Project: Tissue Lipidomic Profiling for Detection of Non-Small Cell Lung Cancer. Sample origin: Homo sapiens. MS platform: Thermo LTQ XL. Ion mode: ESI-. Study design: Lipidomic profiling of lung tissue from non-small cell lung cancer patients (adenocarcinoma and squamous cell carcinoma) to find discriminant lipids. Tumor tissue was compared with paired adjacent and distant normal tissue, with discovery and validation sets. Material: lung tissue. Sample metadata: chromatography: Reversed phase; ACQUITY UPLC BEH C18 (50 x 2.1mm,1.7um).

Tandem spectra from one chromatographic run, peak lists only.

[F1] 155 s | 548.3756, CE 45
# m/z	Intensity
283.266	100
117.035	60
284.268	38
71.012	36
96.959	21
78.958	20
206.261	16
102.099	15
109.101	14

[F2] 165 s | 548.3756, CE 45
# m/z	Intensity
91.483	100
452.004	27
173.754	27
73.766	25
80.595	25
89.353	24
159.904	24
63.653	23
75.510	22

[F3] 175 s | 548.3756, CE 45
# m/z	Intensity
96.958	100
528.576	92
133.029	87
287.888	86
191.119	81
119.916	75

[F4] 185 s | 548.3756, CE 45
# m/z	Intensity
118.050	100
214.951	94
71.879	93
346.878	93
354.033	89
94.011	85
80.881	79

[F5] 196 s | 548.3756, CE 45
# m/z	Intensity
120.011	100
97.065	14
59.012	12
83.049	12
283.264	10
71.012	9
78.958	8
117.035	8
155.071	7
80.964	6

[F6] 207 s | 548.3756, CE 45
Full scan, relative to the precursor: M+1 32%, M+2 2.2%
# m/z	Intensity
120.011	100

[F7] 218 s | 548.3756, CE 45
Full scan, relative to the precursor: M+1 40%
# m/z	Intensity
120.011	100
91.483	34
327.698	9
120.413	9
101.781	9
129.744	9
67.582	9
117.334	9
69.397	9
133.889	9

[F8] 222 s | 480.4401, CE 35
# m/z	Intensity
283.264	100
139.006	78
96.958	76
218.127	62
321.661	60
168.150	59
100.969	58
85.882	53
98.968	51

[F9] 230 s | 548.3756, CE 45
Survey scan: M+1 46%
# m/z	Intensity
78.958	100
120.011	96
169.870	28
98.104	28
140.011	27
311.046	26
329.181	24
326.770	23
163.871	23
71.015	20

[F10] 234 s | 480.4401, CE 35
# m/z	Intensity
90.064	100
140.133	98
56.971	95
86.909	94

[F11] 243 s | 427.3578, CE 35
# m/z	Intensity
124.151	100
91.991	99
142.859	96
255.918	91
59.060	81

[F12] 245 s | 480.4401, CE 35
# m/z	Intensity
139.006	100
283.848	73
269.209	68
373.393	66
82.870	65
132.998	63
246.847	58

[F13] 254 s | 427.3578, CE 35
# m/z	Intensity
91.485	100
212.591	28
104.650	27
162.020	26
80.814	24
132.238	24
206.147	24
157.207	24
62.211	22

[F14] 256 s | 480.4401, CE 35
# m/z	Intensity
421.439	100
382.272	88
402.051	84
287.336	82
79.903	66
75.915	65

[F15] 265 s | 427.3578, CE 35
# m/z	Intensity
220.950	100
301.843	99
145.119	94
327.939	82

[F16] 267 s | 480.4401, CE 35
# m/z	Intensity
91.484	100
409.311	33
157.513	28
180.225	27
150.599	26
96.217	23
69.649	21
59.749	21
50.184	20

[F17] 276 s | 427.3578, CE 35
# m/z	Intensity
415.179	100
110.014	89
67.910	75
61.963	68
58.028	65

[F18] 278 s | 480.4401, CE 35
# m/z	Intensity
411.269	100
140.054	94
120.151	92
180.922	89

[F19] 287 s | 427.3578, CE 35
# m/z	Intensity
91.487	100
84.184	35
91.482	35
189.419	33
199.331	31
259.794	31
88.028	30
63.645	29
62.633	28
62.530	27

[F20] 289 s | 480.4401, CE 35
# m/z	Intensity
91.486	100
86.447	32
75.612	30
139.820	30
167.737	30
97.877	28
81.566	28
93.328	27
50.337	23

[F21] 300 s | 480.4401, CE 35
# m/z	Intensity
141.076	100
312.012	96
86.992	91

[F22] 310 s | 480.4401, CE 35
# m/z	Intensity
283.264	100
139.006	83
96.968	34
96.959	33
312.892	24
284.267	24
69.061	20
59.985	20

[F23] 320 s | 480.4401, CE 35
# m/z	Intensity
139.006	100
325.091	65
359.710	63
83.871	53
56.052	51

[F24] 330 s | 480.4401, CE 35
# m/z	Intensity
225.275	100
372.443	88
229.786	83
103.133	78

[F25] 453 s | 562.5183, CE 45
# m/z	Intensity
198.843	100
98.081	97
126.919	87
183.779	86
90.112	81
50.899	70
54.000	68

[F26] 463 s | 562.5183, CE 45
# m/z	Intensity
91.485	100
239.447	22
102.224	21
92.821	21
68.749	20
78.408	20
112.159	19
66.520	19
126.537	19
92.471	18

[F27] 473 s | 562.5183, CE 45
# m/z	Intensity
308.297	100
378.868	42
372.907	39
317.203	38
521.052	38
141.918	36
70.083	28

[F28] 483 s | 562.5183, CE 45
# m/z	Intensity
308.297	100
307.184	88
89.116	80
200.765	73

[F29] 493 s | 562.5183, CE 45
# m/z	Intensity
551.783	100
265.255	94
425.708	94
435.375	94
473.437	89
294.141	88
58.934	73

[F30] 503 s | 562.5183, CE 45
# m/z	Intensity
436.449	100
129.860	91
131.067	89
82.979	82
76.007	73

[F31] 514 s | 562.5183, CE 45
# m/z	Intensity
91.486	100
193.427	28
289.104	27
98.548	27
87.728	24
136.422	23
147.933	23
81.644	23
91.855	22

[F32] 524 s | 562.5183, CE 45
# m/z	Intensity
326.087	100
267.135	94
500.983	88
141.018	81
53.944	70
64.071	67

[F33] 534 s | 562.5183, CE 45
# m/z	Intensity
467.345	100
219.941	96
326.924	93
336.193	90
347.718	84
131.167	79
62.010	69
54.078	58

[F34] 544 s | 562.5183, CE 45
# m/z	Intensity
494.333	100
446.172	98
94.053	89
175.126	86

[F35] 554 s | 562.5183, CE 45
# m/z	Intensity
91.482	100
91.488	77
445.760	46
160.135	41
218.651	38
93.810	38
171.728	37
184.240	33
56.967	33
66.461	30

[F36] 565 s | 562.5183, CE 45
# m/z	Intensity
498.076	100
320.956	90
451.203	84
64.933	76
